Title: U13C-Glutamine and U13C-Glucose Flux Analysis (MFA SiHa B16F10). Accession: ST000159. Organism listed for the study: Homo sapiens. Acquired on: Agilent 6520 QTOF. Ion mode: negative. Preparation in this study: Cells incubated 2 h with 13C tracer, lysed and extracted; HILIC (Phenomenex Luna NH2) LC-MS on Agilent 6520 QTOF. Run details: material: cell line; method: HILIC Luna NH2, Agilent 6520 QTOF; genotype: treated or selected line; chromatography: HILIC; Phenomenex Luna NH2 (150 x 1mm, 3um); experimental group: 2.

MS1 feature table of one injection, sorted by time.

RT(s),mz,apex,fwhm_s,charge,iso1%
1637,463.275,1.6e3,34,-,-
1637,476.302,1.5e3,42,-,-
1637,735.366,1.1e3,16,-,-
1638,489.300,1.3e3,24,-,-
1639,304.170,1.6e3,53,-,-
1639,417.263,1.1e3,7,-,-
1640,439.114,1.6e3,19,-,-
1641,297.154,2.1e3,21,-,-
1642,279.164,1.4e3,19,-,-
1642,463.282,1.3e3,19,-,-
1642,477.293,1.1e3,37,-,-
1644,192.070,2.5e3,113,-,-
1644,275.884,1.7e3,11,-,-
1644,157.124,1.3e3,21,-,-
1644,377.190,1.1e3,48,-,-
1644,281.250,1.0e3,22,-,-
1645,433.293,2.7e3,60,-,-
1645,447.275,2.6e3,71,-,-
1647,491.300,1.1e3,24,-,-
1647,325.186,1.0e3,23,-,-
1648,347.098,1.3e3,14,-,-
1651,361.191,1.8e3,125,-,-
1653,345.014,2.0e3,39,-,-
1653,449.288,2.0e3,28,-,-
1654,177.040,2.2e3,31,-,-
1654,314.885,1.1e3,32,-,-
1655,285.048,3.3e3,179,-,-
1656,519.112,2.1e3,31,-,-
1656,380.907,1.3e3,40,-,-
1656,270.939,1.1e3,13,-,-
1656,442.872,1.0e3,25,-,-
1657,276.879,1.8e3,32,-,-
1658,318.150,1.6e3,69,-,-
1658,192.905,1.4e3,45,-,-
1658,132.937,1.0e3,34,-,-
1659,479.175,2.0e3,11,-,-
1660,458.834,1.7e3,10,-,-
1660,459.301,1.4e3,47,-,-
1660,519.846,1.2e3,22,-,-
1660,521.106,1.1e3,12,-,-
1661,177.037,2.0e3,6,-,-
1661,233.044,1.7e3,20,-,-
1661,419.087,1.1e3,24,-,-
1662,360.123,2.2e3,17,-,-
1662,277.124,1.1e3,28,-,-
1662,191.021,1.0e3,14,-,-
1663,550.774,1.5e3,10,-,-
1663,304.168,1.2e3,7,-,-
1664,603.067,2.2e3,29,1,59
1664,473.287,1.6e3,7,-,-
1664,595.787,1.1e3,14,-,-
1664,539.149,1.1e3,17,-,-
1664,491.294,1.1e3,19,-,-
1664,361.118,1.0e3,18,-,-
1665,479.180,2.9e3,11,-,-
1665,247.046,1.5e3,19,-,-
1666,647.075,1.4e3,26,1,58
1666,569.099,1.4e3,22,1,43
1666,546.106,1.1e3,23,-,-
1666,390.248,1.1e3,15,-,-
1667,311.114,1.7e3,36,-,-
1667,176.932,1.1e3,9,-,-
1668,270.883,1.5e3,45,-,-
1668,427.140,1.5e3,21,-,-
1668,445.145,1.3e3,8,-,-
1668,263.105,1.2e3,28,-,-
1669,468.165,1.6e3,11,-,-
1669,612.786,1.5e3,93,-,-
1670,293.175,1.3e3,27,-,-
1670,270.937,1.3e3,36,-,-
1670,539.141,1.1e3,21,-,-
1671,447.270,1.6e3,21,-,-
1671,318.149,1.4e3,10,-,-
1671,263.100,1.2e3,8,-,-
1671,501.837,1.1e3,16,-,-
1672,409.240,2.2e3,14,-,-
1672,339.897,1.9e3,128,-,-
1673,433.139,1.2e3,5,-,-
1673,291.101,1.1e3,10,-,-
1674,247.042,1.5e3,8,-,-
1675,410.247,1.1e3,13,-,-
1675,400.859,1.1e3,22,-,-
1676,157.125,1.1e3,15,-,-
1676,554.818,1.0e3,50,-,-
1677,276.880,1.4e3,80,-,-
1677,209.069,1.3e3,105,-,-
1677,217.102,1.1e3,61,-,-
1680,494.956,1.3e3,30,-,-
1681,261.128,1.8e3,65,-,-
1681,501.840,1.1e3,107,-,-
1682,514.948,1.3e3,129,-,-
1682,596.801,1.2e3,18,-,-
1682,272.883,1.1e3,61,-,-
1683,177.038,2.1e3,10,-,-
1684,458.830,2.6e3,106,-,-
1684,205.160,1.5e3,18,-,-
1686,481.176,2.2e3,20,-,-
1687,257.925,2.6e3,228,-,-
1687,413.874,2.2e3,7,-,-
1687,364.890,1.6e3,126,-,-
1687,515.151,1.4e3,32,-,-
1688,194.905,2.9e3,18,-,-
1688,537.808,1.2e3,92,1,48
1688,448.986,1.1e3,67,-,-
1689,193.057,2.1e3,16,-,-
1689,177.041,2.1e3,49,-,-
1689,399.863,2.1e3,112,-,-
1689,745.554,1.7e3,13,-,-
1689,579.816,1.5e3,129,-,-
1689,818.581,1.2e3,61,1,56
1689,638.784,1.2e3,100,-,-
1690,194.935,3.0e3,12,-,-
1690,195.034,2.7e3,114,-,-
1690,455.835,2.2e3,139,-,-
1690,449.289,1.1e3,24,-,-
1690,297.151,1.1e3,44,-,-
1692,500.840,2.5e3,141,-,-
1692,413.859,2.3e3,11,-,-
1692,577.819,1.8e3,122,-,-
1692,441.873,1.6e3,159,-,-
1692,788.543,1.3e3,99,-,-
1692,319.889,1.1e3,39,-,-
1693,415.875,2.8e3,139,-,-
1693,291.101,1.4e3,21,-,-
1693,595.781,1.1e3,8,-,-
1693,293.178,1.1e3,13,-,-
1694,817.577,1.7e3,46,-,-
1695,288.910,2.7e3,178,-,-
1695,233.046,1.7e3,46,-,-
1695,380.973,1.2e3,47,-,-
1696,578.816,3.3e3,135,-,-
1697,816.575,3.0e3,57,-,-
1697,539.146,1.1e3,32,-,-
1698,265.004,1.8e3,102,-,-
1698,318.149,1.5e3,328,-,-
1698,442.869,1.4e3,82,-,-
1699,842.590,2.0e3,50,-,-
1699,461.291,1.4e3,32,-,-
1700,345.012,1.7e3,14,-,-
1700,983.002,1.6e3,55,-,-
1700,254.906,1.4e3,33,-,-
1701,585.340,1.9e3,21,-,-
1701,465.144,1.8e3,36,-,-
1701,448.264,1.1e3,33,-,-
1702,413.825,2.1e3,10,-,-
1702,517.852,1.9e3,166,-,-
1703,494.950,1.6e3,80,-,-
1704,520.848,1.4e3,123,-,-
1704,277.122,1.2e3,83,-,-
1705,380.905,1.8e3,221,-,-
1705,843.591,1.1e3,45,1,85
1706,157.125,1.4e3,15,-,-
1706,656.791,1.3e3,119,-,-
1706,435.973,1.2e3,58,-,-
1706,325.029,1.2e3,24,-,-
1706,602.238,1.1e3,18,-,-
1706,489.294,1.0e3,8,-,-
1708,264.008,2.7e3,209,-,-
1708,439.877,2.0e3,177,-,-
1708,270.882,1.8e3,68,-,-
1708,150.937,1.2e3,129,-,-
1710,192.905,1.4e3,40,-,-
1711,499.844,1.2e3,121,-,-
1712,469.213,1.8e3,6,-,-
1712,432.262,1.5e3,20,-,-
1712,345.013,1.5e3,42,-,-
1712,171.138,1.1e3,42,-,-
1713,519.849,1.9e3,127,-,-
1714,333.269,2.4e3,43,-,-
1714,447.275,1.2e3,9,-,-
1715,573.188,1.4e3,44,1,45
1715,176.929,1.2e3,29,-,-
1716,447.269,1.3e3,18,-,-
1717,270.940,1.3e3,21,-,-
1718,413.855,2.1e3,14,-,-
1718,259.920,1.9e3,7,-,-
1718,196.906,1.9e3,44,-,-
1718,880.015,1.1e3,8,-,-
1719,475.298,1.5e3,36,-,-
1719,369.240,1.4e3,47,-,-
1719,367.358,1.3e3,10,-,-
1720,637.208,3.0e3,37,1,47
1720,138.936,1.7e3,101,-,-
1720,602.238,1.6e3,21,-,-
1720,553.194,1.6e3,40,-,-
1721,360.934,1.1e3,69,-,-
1722,494.945,1.6e3,7,-,-
1722,196.997,1.0e3,6,-,-
1724,291.102,1.2e3,16,-,-
1726,367.244,2.9e3,46,-,-
1726,465.151,1.5e3,15,-,-
1726,763.176,1.2e3,39,1,63
1726,432.257,1.1e3,5,-,-
1726,199.169,1.1e3,27,-,-
1727,413.874,2.2e3,9,-,-
1727,416.873,2.1e3,134,-,-
1727,997.024,1.3e3,14,-,-
1727,580.815,1.2e3,87,-,-
1729,194.936,2.8e3,5,-,-
1729,196.995,1.3e3,19,-,-
